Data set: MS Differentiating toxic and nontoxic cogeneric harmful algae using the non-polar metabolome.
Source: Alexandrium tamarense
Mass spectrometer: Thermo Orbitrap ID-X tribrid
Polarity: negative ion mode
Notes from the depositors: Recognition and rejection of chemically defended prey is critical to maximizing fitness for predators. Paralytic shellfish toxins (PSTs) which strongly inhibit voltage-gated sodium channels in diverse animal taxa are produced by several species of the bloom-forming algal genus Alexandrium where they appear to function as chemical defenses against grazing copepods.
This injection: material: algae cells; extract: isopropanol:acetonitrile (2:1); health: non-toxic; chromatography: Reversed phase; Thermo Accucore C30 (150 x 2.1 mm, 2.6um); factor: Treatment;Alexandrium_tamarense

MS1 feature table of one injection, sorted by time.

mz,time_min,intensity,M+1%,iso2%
504.072,1.85,1.4e5,-,-
173.436,1.85,1.2e5,-,-
419.302,1.85,1.2e5,-,-
639.173,1.85,1.1e5,-,-
1279.355,1.85,9.5e4,-,-
927.436,1.85,9.0e4,62,-
505.011,1.85,8.7e4,-,-
619.019,1.85,7.3e4,-,-
383.014,1.85,7.2e4,-,-
1665.957,1.85,7.1e4,-,-
756.433,1.86,2.3e5,55,-
875.444,1.86,2.1e5,-,-
502.074,1.86,1.5e5,-,-
441.265,1.86,1.1e5,-,-
1050.537,1.86,9.9e4,-,-
1003.491,1.86,8.1e4,-,-
933.450,1.86,7.5e4,-,-
725.379,1.87,2.6e5,43,-
849.420,1.87,2.3e5,-,-
861.434,1.87,1.7e5,-,-
973.426,1.87,1.5e5,94,-
362.237,1.87,1.1e5,-,-
713.951,1.87,1.1e5,-,-
351.008,1.87,9.2e4,-,-
485.283,1.87,8.0e4,-,-
658.417,1.87,7.9e4,-,-
295.228,1.87,7.3e4,-,-
921.449,1.88,1.6e5,56,-
418.263,1.88,1.3e5,-,-
519.274,1.88,1.3e5,47,-
847.404,1.88,7.5e4,-,-
156.981,1.88,7.2e4,-,-
826.460,1.89,2.1e5,62,-
411.242,1.89,1.4e5,-,-
303.200,1.89,9.1e4,-,-
721.380,1.89,7.5e4,-,-
1266.363,1.89,7.1e4,-,-
474.344,1.90,1.7e5,-,-
757.511,1.90,1.5e5,55,-
851.436,1.90,1.4e5,42,-
1023.732,1.90,1.4e5,-,-
869.548,1.90,1.4e5,-,-
850.423,1.90,1.1e5,84,-
895.426,1.90,1.1e5,46,-
889.441,1.90,1.0e5,60,-
823.542,1.90,7.6e4,-,-
835.416,1.91,2.4e5,32,-
824.447,1.91,1.7e5,43,-
923.465,1.91,1.6e5,34,-
711.487,1.91,1.4e5,37,-
637.323,1.91,1.3e5,-,-
735.395,1.91,9.4e4,-,-
671.474,1.91,7.9e4,-,-
867.431,1.91,7.7e4,-,-
599.299,1.91,7.5e4,-,-
935.465,1.91,3.5e5,61,-
1153.651,1.91,2.5e5,68,-
1263.360,1.91,2.3e5,107,55
767.493,1.91,1.9e5,-,-
629.225,1.91,1.8e5,38,-
903.530,1.91,1.4e5,59,-
823.432,1.91,1.3e5,-,-
713.503,1.91,1.1e5,-,-
1052.552,1.91,8.4e4,-,-
971.411,1.91,8.3e4,-,-
653.301,1.91,7.6e4,-,-
717.396,1.92,2.1e5,40,34
831.454,1.92,1.8e5,55,-
264.161,1.92,1.7e5,-,-
768.496,1.92,1.6e5,-,-
891.457,1.92,1.6e5,53,-
783.162,1.92,1.4e5,-,-
979.381,1.92,1.3e5,50,-
439.286,1.92,1.1e5,-,-
695.367,1.92,1.1e5,-,-
1171.661,1.92,1.0e5,50,-
455.269,1.92,8.6e4,-,-
899.403,1.92,7.2e4,-,-
870.551,1.92,7.2e4,-,-
681.419,1.93,3.8e5,31,-
367.231,1.93,3.2e5,-,-
737.172,1.93,2.3e5,44,-
819.421,1.93,2.0e5,45,-
1151.635,1.93,1.4e5,94,-
173.435,1.93,1.3e5,-,-
455.244,1.93,1.3e5,-,-
170.833,1.93,1.2e5,-,-
383.223,1.93,9.6e4,-,-
683.435,1.93,9.2e4,-,-
1170.650,1.93,8.5e4,-,-
723.396,1.93,8.0e4,-,-
397.238,1.93,7.8e4,-,-
1169.645,1.93,7.2e4,-,-
895.473,1.93,7.1e4,-,-
877.460,1.94,2.4e5,-,-
897.372,1.94,2.2e5,57,-
1293.371,1.94,1.9e5,119,49
851.447,1.94,1.9e5,46,-
353.215,1.94,1.8e5,28,-
1247.365,1.94,1.6e5,92,59
463.286,1.94,1.1e5,-,-
297.222,1.94,1.1e5,-,-
407.187,1.94,9.6e4,-,-
659.155,1.94,9.6e4,-,-
897.442,1.94,9.4e4,-,-
381.247,1.94,9.2e4,-,-
168.836,1.94,7.3e4,-,-
672.185,1.95,3.9e5,22,-
739.394,1.95,2.4e5,52,-
273.187,1.95,2.3e5,29,-
969.556,1.95,2.2e5,64,-
536.345,1.95,2.0e5,39,-
875.384,1.95,8.7e4,-,-
373.111,1.95,8.2e4,-,-
966.402,1.95,8.1e4,-,-
425.327,1.95,8.0e4,-,-
449.023,1.95,7.6e4,-,-
1299.541,1.96,2.5e5,83,40
1049.533,1.96,2.0e5,-,-
231.932,1.96,1.3e5,-,-
796.485,1.96,7.4e4,-,-
732.454,1.96,7.3e4,-,-
828.567,1.97,3.9e5,52,-
606.385,1.97,7.7e4,-,-
757.381,1.98,1.3e5,45,-
1051.549,1.98,1.2e5,-,-
474.333,1.98,1.1e5,-,-
457.296,1.98,8.6e4,-,-
727.394,1.98,7.8e4,-,-
242.987,1.98,7.5e4,-,-
561.327,1.98,7.3e4,-,-
544.290,1.99,9.8e4,-,-
664.323,1.99,7.9e4,-,-
273.017,1.99,7.2e4,-,-
1310.804,2.00,1.4e5,75,-
173.436,2.00,1.1e5,-,-
461.364,2.00,1.0e5,-,-
1004.544,2.00,9.8e4,-,-
429.286,2.01,2.3e5,-,-
699.381,2.01,2.1e5,45,-
417.211,2.01,1.8e5,-,-
476.302,2.01,1.0e5,-,-
457.260,2.01,7.7e4,-,-
619.019,2.01,7.5e4,-,-
1513.099,2.02,3.5e5,71,39
771.396,2.02,2.3e5,74,-
1654.089,2.02,1.5e5,80,79
1091.720,2.02,1.3e5,81,-
648.343,2.02,9.6e4,-,-
991.035,2.02,9.4e4,-,-
332.998,2.02,7.3e4,-,-
756.454,2.03,1.7e5,47,-
760.400,2.03,1.2e5,-,-
1305.710,2.03,9.7e4,94,-
674.412,2.03,8.7e4,-,-
887.480,2.03,2.7e5,58,-
629.348,2.03,1.7e5,42,-
885.465,2.03,1.3e5,-,-
397.332,2.03,9.7e4,-,-
698.448,2.03,8.4e4,-,-
692.459,2.03,8.2e4,-,-
951.497,2.03,8.1e4,-,-
939.726,2.03,7.4e4,-,-
646.417,2.04,2.1e5,42,-
879.431,2.04,1.3e5,66,-
700.428,2.04,1.3e5,-,-
413.270,2.04,9.9e4,-,-
717.422,2.04,9.2e4,-,-
706.438,2.04,8.9e4,-,-
213.015,2.04,8.7e4,-,-
395.244,2.04,8.3e4,-,-
743.341,2.04,8.3e4,-,-
759.396,2.05,2.4e5,-,-
689.246,2.05,2.0e5,69,-
333.220,2.05,1.4e5,-,-
883.452,2.05,1.2e5,-,-
747.396,2.05,1.2e5,-,-
605.317,2.05,9.7e4,-,-
640.406,2.05,9.4e4,-,-
391.001,2.05,9.3e4,-,-
633.035,2.05,7.6e4,-,-
761.412,2.06,1.1e5,-,-
711.315,2.06,9.6e4,-,-
636.396,2.06,9.3e4,-,-
890.500,2.06,9.2e4,-,-
769.441,2.06,9.2e4,-,-
863.483,2.07,3.2e5,-,-
383.328,2.07,2.5e5,-,-
497.328,2.07,2.0e5,-,-
734.186,2.07,1.6e5,57,-
949.481,2.07,1.3e5,61,-
293.176,2.07,9.7e4,-,-
911.442,2.07,9.1e4,-,-
702.443,2.07,8.7e4,-,-
773.412,2.08,3.9e5,56,-
353.215,2.08,2.0e5,-,-
1270.533,2.08,1.4e5,55,-
562.359,2.08,1.3e5,-,-
746.359,2.08,1.2e5,108,-
923.557,2.08,8.0e4,-,-
